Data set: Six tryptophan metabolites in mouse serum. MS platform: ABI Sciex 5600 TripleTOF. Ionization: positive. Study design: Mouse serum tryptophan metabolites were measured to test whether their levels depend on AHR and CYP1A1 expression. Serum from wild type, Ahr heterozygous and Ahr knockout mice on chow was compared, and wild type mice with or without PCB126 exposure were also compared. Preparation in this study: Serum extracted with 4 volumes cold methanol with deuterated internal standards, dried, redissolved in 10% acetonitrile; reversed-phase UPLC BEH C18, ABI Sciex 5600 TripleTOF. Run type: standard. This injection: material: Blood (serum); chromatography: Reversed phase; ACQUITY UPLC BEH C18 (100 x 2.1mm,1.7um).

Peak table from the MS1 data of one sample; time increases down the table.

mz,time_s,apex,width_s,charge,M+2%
339.1660,879,7.8e2,50,-,-
837.6081,879,6.8e2,48,-,-
766.4579,879,6.2e2,21,-,-
984.5514,879,6.1e2,33,-,-
636.4227,882,1.3e3,52,1,-
372.1017,882,1.2e3,12,-,-
746.4624,882,1.0e3,59,1,-
672.4226,882,9.0e2,12,-,-
395.2206,882,8.1e2,14,-,-
646.4020,882,6.5e2,12,-,-
421.7986,882,5.4e2,31,-,-
718.5336,882,5.2e2,12,-,-
827.6018,884,8.0e2,24,-,-
812.0436,884,7.6e2,31,-,-
848.6185,884,7.4e2,33,-,-
839.5666,884,6.6e2,21,-,-
389.2536,884,6.5e2,48,-,-
184.9851,884,5.7e2,24,-,-
150.1281,884,4.2e2,21,-,-
768.5514,886,1.4e3,31,-,-
884.5231,886,1.0e3,14,-,-
686.3998,886,9.4e2,40,-,-
680.4140,886,6.6e2,36,-,-
644.3928,886,6.5e2,40,-,-
844.5759,886,5.5e2,21,-,-
708.4396,886,5.1e2,12,-,-
806.5005,886,4.4e2,17,-,-
777.5719,889,1.4e3,36,-,-
665.4225,889,1.0e3,83,-,-
873.5486,889,9.9e2,33,-,-
623.4106,889,8.6e2,43,-,-
918.5298,889,8.4e2,21,-,-
743.5405,889,7.8e2,33,-,-
744.4808,889,6.0e2,24,-,-
357.8040,889,3.5e2,21,-,-
875.5815,891,1.5e3,69,-,-
283.2646,891,7.5e2,26,-,-
825.0488,891,6.3e2,29,-,-
692.4555,891,5.7e2,31,-,-
899.5052,891,5.3e2,10,-,-
835.5481,891,5.0e2,19,-,-
820.5390,893,1.2e3,45,-,-
827.5442,893,1.1e3,21,-,-
906.4940,893,1.0e3,52,1,-
738.4351,893,9.1e2,17,-,-
700.4181,893,8.1e2,14,-,-
910.5235,893,8.0e2,12,-,-
660.4140,893,6.1e2,17,-,-
800.5332,893,5.6e2,17,-,-
944.5493,896,7.9e2,40,-,-
925.5258,896,7.4e2,26,-,-
881.5469,896,6.8e2,21,-,-
434.7609,896,5.9e2,24,-,-
273.1682,896,4.5e2,14,-,-
674.4372,898,6.3e2,24,-,-
734.5122,898,5.1e2,14,-,-
418.2495,898,4.2e2,14,-,-
796.5466,901,1.2e3,36,-,-
765.5294,901,6.1e2,24,-,-
858.5314,901,4.3e2,14,-,-
893.5968,903,4.9e2,12,-,-
889.5308,905,1.1e3,24,-,-
679.4408,905,9.1e2,45,-,-
837.5392,905,7.4e2,12,-,-
738.5405,905,6.3e2,26,-,-
734.5609,905,5.3e2,33,-,-
626.4019,905,5.1e2,17,-,-
85.9405,905,4.9e2,48,-,-
413.8019,905,4.5e2,19,-,-
770.4605,905,4.5e2,29,-,-
756.4787,905,3.8e2,12,-,-
184.9863,905,3.8e2,12,-,-
815.5660,908,1.0e3,40,-,-
864.5195,908,8.6e2,38,-,-
609.3960,908,8.5e2,69,-,-
422.2547,908,6.4e2,14,-,-
682.4655,908,5.5e2,26,-,-
327.2506,910,1.1e3,10,-,-
726.4338,910,1.0e3,19,-,-
694.4287,910,5.6e2,24,-,-
860.6088,910,4.8e2,12,-,-
226.1805,910,4.2e2,31,-,-
408.2526,910,3.4e2,26,-,-
773.5516,912,1.6e3,29,-,-
784.4737,912,1.2e3,19,-,-
827.5527,912,1.1e3,21,-,-
817.0553,912,9.3e2,26,-,-
850.5412,912,6.3e2,21,-,-
880.4896,912,5.3e2,21,-,-
807.0669,915,1.2e3,36,-,-
860.5310,915,9.7e2,40,-,-
436.2600,915,8.9e2,38,-,-
895.6066,915,6.9e2,21,-,-
805.6218,915,6.8e2,14,-,-
435.7694,915,6.7e2,50,-,-
789.5530,917,1.6e3,17,-,-
892.5284,917,1.2e3,36,-,-
910.5370,917,9.1e2,31,-,-
424.7718,917,6.6e2,17,-,-
849.5680,920,1.5e3,48,-,-
788.5700,920,1.2e3,14,-,-
666.4307,920,7.7e2,62,-,-
778.5775,920,7.7e2,19,-,-
812.0481,920,7.6e2,19,-,-
762.5969,920,7.2e2,33,-,-
438.3790,920,6.1e2,55,-,-
705.4535,922,1.3e3,71,-,-
900.5269,922,1.1e3,36,1,-
863.5374,922,9.6e2,19,-,-
827.0496,922,9.4e2,19,-,-
808.0658,922,8.4e2,21,-,-
633.2864,922,6.9e2,14,-,-
830.0615,924,1.2e3,14,-,-
891.5320,924,1.2e3,55,-,-
843.5810,924,1.1e3,38,-,-
931.5715,924,1.0e3,14,-,-
832.5279,924,1.0e3,21,-,-
599.5018,924,1.0e3,21,-,-
916.5244,924,5.1e2,33,-,-
872.5496,927,1.4e3,29,-,-
852.5396,927,1.1e3,21,-,-
416.2815,927,1.0e3,40,-,-
893.5991,927,7.5e2,12,-,-
444.7578,927,6.1e2,43,-,-
857.0373,927,5.5e2,17,-,-
822.6024,929,1.4e3,21,1,-
815.0530,929,1.4e3,26,-,-
652.4200,929,1.3e3,52,-,-
404.2838,929,1.0e3,86,-,-
730.4592,929,8.0e2,24,-,-
894.5445,929,7.7e2,69,-,-
902.4695,929,6.9e2,21,-,-
419.2549,929,6.6e2,24,-,-
806.0603,931,1.2e3,24,-,-
416.7822,931,9.2e2,40,-,-
778.4594,931,7.1e2,29,-,-
429.3733,934,1.3e3,55,-,-
797.5436,934,1.3e3,19,-,-
849.5822,934,1.1e3,12,-,-
890.5699,934,1.1e3,38,-,-
755.5440,934,9.8e2,21,-,-
434.2557,934,9.4e2,43,-,-
764.5235,936,1.5e3,7,-,-
858.6041,936,1.2e3,43,-,-
678.4770,936,1.2e3,29,-,-
480.3335,936,1.1e3,59,-,-
727.5591,936,1.1e3,31,-,-
732.4809,936,9.7e2,33,-,-
443.3351,936,8.3e2,38,-,-
869.5365,939,1.6e3,14,-,-
648.4242,939,1.3e3,43,-,-
806.0074,939,1.2e3,31,-,-
357.3026,939,1.1e3,64,-,-
319.1621,939,9.6e2,55,-,-
182.9617,939,9.1e2,164,-,-
760.4789,939,8.6e2,21,-,-
817.0472,941,1.5e3,17,-,-
842.5181,941,1.2e3,26,-,-
885.5370,941,1.1e3,14,-,-
718.5706,941,9.5e2,50,-,-
867.5216,941,8.8e2,29,-,-
910.4973,943,1.5e3,31,-,-
774.5972,943,1.4e3,33,-,-
879.5414,943,1.4e3,17,-,-
906.4979,943,1.3e3,24,-,-
676.4189,943,1.3e3,26,-,-
664.4200,946,1.5e3,21,-,-
916.5937,946,1.2e3,26,-,-
875.5512,946,1.2e3,19,-,-
805.0495,946,1.1e3,12,-,-
418.7485,946,1.1e3,14,-,-
341.2648,946,7.9e2,10,-,-
447.3851,946,6.8e2,38,-,-
512.4156,948,1.6e3,10,-,-
837.0411,948,1.2e3,69,-,-
862.5490,948,1.1e3,40,-,-
503.3320,948,9.7e2,48,-,-
823.5812,950,1.5e3,17,-,-
880.5880,950,1.2e3,19,-,-
930.5689,950,1.1e3,116,-,-
801.5374,950,9.1e2,43,-,-
126.9590,950,8.1e2,24,-,-
363.3106,953,1.5e3,12,-,-
880.5495,953,1.3e3,48,-,-
852.5701,953,9.4e2,29,-,-
833.5372,953,7.0e2,19,-,-
580.3599,955,1.4e3,52,-,-
403.2765,955,1.3e3,59,-,-
430.2499,955,1.2e3,52,-,-
882.5680,955,1.1e3,29,-,-
309.1340,955,9.4e2,21,-,-
84.9943,955,5.1e2,17,-,-
445.7583,958,7.7e2,24,-,-
551.3418,960,1.1e3,12,-,-
830.0633,960,1.0e3,29,-,-
344.2869,962,1.4e3,19,-,-
843.5209,962,1.3e3,19,-,-
636.3819,962,9.7e2,19,-,-
727.5714,962,9.0e2,17,-,-
877.6033,965,1.0e3,29,-,-
884.5087,965,9.0e2,24,-,-
401.7615,965,7.1e2,21,-,-
825.5823,967,1.4e3,24,-,-
60.0441,967,8.8e2,245,-,-
844.6001,967,8.3e2,19,-,-
721.5590,967,7.7e2,71,-,-
840.5313,969,1.3e3,17,-,-
848.0312,969,8.9e2,14,-,-
213.1097,969,7.4e2,21,-,-
833.5273,972,1.5e3,29,2,-
841.5669,972,1.3e3,17,-,-
397.1818,972,1.3e3,12,-,-
400.7616,972,1.1e3,21,-,-
807.6970,972,9.9e2,40,-,-
821.5147,974,1.4e3,17,-,-
929.4816,974,1.4e3,19,-,-
353.1583,974,1.1e3,14,-,-
126.9618,977,1.4e3,31,-,-
772.4726,977,1.3e3,17,-,-
418.7525,977,8.3e2,17,-,-
420.2460,977,7.1e2,17,-,-
822.5235,979,1.5e3,24,-,-
874.5467,979,1.1e3,19,-,-
844.0277,979,7.3e2,12,-,-
875.5608,981,1.3e3,19,-,-
143.9579,981,1.1e3,48,-,-
85.9395,981,5.6e2,33,-,-
787.5406,984,1.4e3,12,-,-
900.4796,984,1.3e3,24,-,-
361.2746,986,1.1e3,24,-,-
809.6384,986,9.5e2,17,-,-
825.5897,988,1.4e3,26,-,-
837.5449,988,1.4e3,26,-,-
871.5459,988,1.4e3,19,-,-
910.5028,988,1.4e3,17,-,-
842.5260,988,1.1e3,21,-,-
84.9933,988,8.3e2,21,-,-
421.2594,988,7.5e2,12,-,-
352.2905,991,5.5e2,14,-,-
741.5446,993,1.6e3,45,-,-
892.5851,993,1.6e3,40,-,-
764.5149,998,1.4e3,17,-,-
397.1870,998,1.3e3,12,-,-
351.2181,998,9.4e2,29,-,-
907.5812,1000,1.3e3,12,-,-
182.9628,1000,1.1e3,71,-,-
765.5691,1005,1.5e3,10,-,-
763.5971,1010,1.4e3,19,-,-
424.2647,1010,1.0e3,17,-,-
783.6355,1010,9.9e2,19,-,-
319.1575,1010,9.2e2,24,-,-
801.0433,1012,7.7e2,14,-,-
782.0740,1015,1.6e3,26,-,-
857.5377,1015,1.6e3,14,-,-
126.9611,1015,1.4e3,24,-,-
383.9555,1017,8.0e2,21,-,-
847.5449,1019,1.6e3,17,-,-
842.5249,1019,1.6e3,19,-,-
420.7560,1019,1.4e3,17,-,-
875.4913,1019,1.3e3,19,-,-
591.3882,1019,9.6e2,17,-,-
422.2529,1019,7.1e2,14,-,-
892.5991,1024,1.5e3,29,-,-
355.2789,1024,1.4e3,14,-,-
676.4497,1024,1.2e3,24,-,-
126.9670,1024,1.1e3,21,-,-
377.3311,1026,1.5e3,12,-,-
430.7453,1026,1.3e3,19,-,-
421.7575,1026,1.1e3,17,-,-
789.0415,1026,1.0e3,12,-,-
370.3589,1026,9.8e2,21,-,-
304.1718,1026,7.4e2,21,-,-
309.1320,1029,1.5e3,17,-,-
435.7748,1029,5.6e2,12,-,-
397.3846,1031,1.2e3,33,-,-
84.9949,1031,6.6e2,17,-,-
397.1843,1034,1.5e3,38,-,-
338.1710,1034,1.4e3,33,-,-
404.2837,1034,1.0e3,14,-,-
801.0539,1036,1.5e3,26,-,-
732.4767,1036,1.2e3,21,-,-
353.2449,1036,1.1e3,26,-,-
124.0864,1038,1.4e3,31,-,-
707.4724,1041,9.7e2,29,-,-
353.1604,1041,9.6e2,19,-,-
184.0733,1043,1.5e3,12,-,-
826.6024,1045,1.5e3,19,-,-
690.4666,1045,1.2e3,36,-,-
783.0618,1045,1.0e3,14,-,-
740.5405,1048,1.2e3,14,-,-
118.0850,1048,3.6e2,29,-,-
795.0474,1050,1.4e3,24,-,-
126.9598,1050,1.3e3,14,-,-
823.5277,1050,1.0e3,24,-,-
363.1850,1050,9.0e2,17,-,-
783.0832,1053,1.5e3,19,-,-
128.9611,1055,9.1e2,17,-,-
387.5513,1055,5.7e2,62,-,-
68.9942,1055,4.8e2,33,-,-
91.5041,1055,1.4e2,21,-,-
418.7424,1057,1.2e3,17,-,-
412.2727,1057,1.2e3,19,-,-
392.2235,1057,1.2e3,17,-,-
372.2634,1057,8.4e2,14,-,-
99.9691,1057,4.7e2,14,-,-
803.0512,1060,1.6e3,10,-,-
340.1661,1060,1.3e3,17,-,-
788.5975,1060,1.2e3,21,-,-
78.9984,1060,5.8e2,17,-,-
690.5455,1062,1.2e3,14,-,-
136.1112,1062,3.4e2,19,-,-
748.5599,1064,6.3e2,14,-,-
122.9646,1064,5.7e2,17,-,-
423.7703,1067,1.1e3,17,-,-
782.0888,1067,9.6e2,17,-,-
90.5067,1067,8.3e2,14,-,-
85.9399,1067,8.1e2,12,-,-
319.1631,1067,7.8e2,21,-,-
97.9990,1072,4.7e2,43,-,-
309.1371,1074,1.2e3,21,-,-
476.3070,1076,1.0e3,7,-,-
420.2429,1079,1.6e3,26,-,-
371.2596,1079,1.2e3,12,-,-
385.1704,1079,1.1e3,36,-,-
213.1102,1079,1.0e3,14,-,-
108.0795,1081,1.1e3,45,-,-
882.4813,1083,1.3e3,10,-,-
815.5537,1083,8.3e2,29,-,-
228.1962,1086,1.4e3,17,-,-
367.3394,1086,1.4e3,19,-,-
100.9561,1086,5.5e2,33,-,-
56.0110,1086,3.8e2,19,-,-
84.9921,1088,9.4e2,29,-,-
447.3852,1088,6.2e2,19,-,-
785.6556,1091,9.3e2,10,-,-
126.9597,1093,1.0e3,38,-,-
813.0364,1095,1.5e3,17,-,-
84.9959,1095,7.4e2,14,-,-
182.9608,1098,1.5e3,33,-,-
662.4519,1098,1.5e3,14,-,-
854.5700,1098,1.5e3,14,-,-
840.5832,1098,8.5e2,19,-,-
303.2155,1098,7.6e2,14,-,-
98.9610,1100,1.2e3,48,-,-
843.5227,1100,8.5e2,17,-,-
707.4652,1102,1.6e3,50,-,-
794.5289,1102,1.3e3,24,-,-
410.2502,1102,1.2e3,21,-,-
501.3801,1105,1.1e3,21,-,-
338.1707,1107,1.4e3,14,-,-
458.3519,1112,9.4e2,12,-,-
110.0083,1112,3.4e2,21,-,-
788.6119,1114,1.4e3,24,-,-
82.9970,1114,7.3e2,19,-,-
799.5613,1117,1.5e3,17,-,-
388.1630,1119,5.0e2,19,-,-
808.0478,1121,1.3e3,24,-,-
84.9936,1121,5.7e2,40,-,-
69.9929,1121,3.7e2,21,-,-
661.4687,1124,5.6e2,43,-,-
341.1581,1126,1.2e3,10,-,-
108.0814,1126,5.7e2,29,-,-
97.9988,1126,3.3e2,21,-,-
801.5438,1129,1.5e3,31,-,-
78.9999,1129,4.5e2,31,-,-
411.2610,1131,1.5e3,17,-,-
842.5888,1131,8.5e2,24,-,-
90.5053,1131,4.2e2,19,-,-
56.0114,1131,3.8e2,24,-,-
400.2677,1133,1.2e3,12,-,-
273.1693,1133,1.0e3,10,-,-
184.0729,1136,1.5e3,24,-,-
856.5776,1136,1.3e3,21,-,-
759.3644,1138,1.4e3,17,-,-
383.9572,1138,5.7e2,17,-,-
397.1825,1140,1.3e3,29,-,-
820.6087,1140,6.3e2,10,-,-
124.0866,1143,1.3e3,17,-,-
871.5029,1143,1.1e3,24,-,-
754.5501,1145,1.5e3,17,-,-
309.1332,1145,1.2e3,17,-,-
502.3300,1145,9.8e2,21,-,-
331.2096,1145,9.3e2,12,-,-
124.9614,1145,8.1e2,17,-,-
98.9606,1145,7.2e2,14,-,-
840.5611,1145,6.6e2,14,-,-
384.3675,1148,1.5e3,21,-,-
384.2309,1148,1.3e3,12,-,-
382.3523,1148,1.2e3,21,-,-
418.7476,1148,9.9e2,31,-,-
605.4004,1148,6.7e2,19,-,-
371.1072,1148,6.6e2,17,-,-
319.1944,1148,5.8e2,19,-,-
449.2271,1148,4.3e2,17,-,-
862.5169,1150,1.2e3,17,-,-
335.1649,1150,8.1e2,19,-,-
412.2728,1152,1.6e3,10,-,-
409.2540,1152,1.3e3,17,-,-
504.3473,1152,1.2e3,19,-,-
843.5184,1152,1.0e3,10,-,-
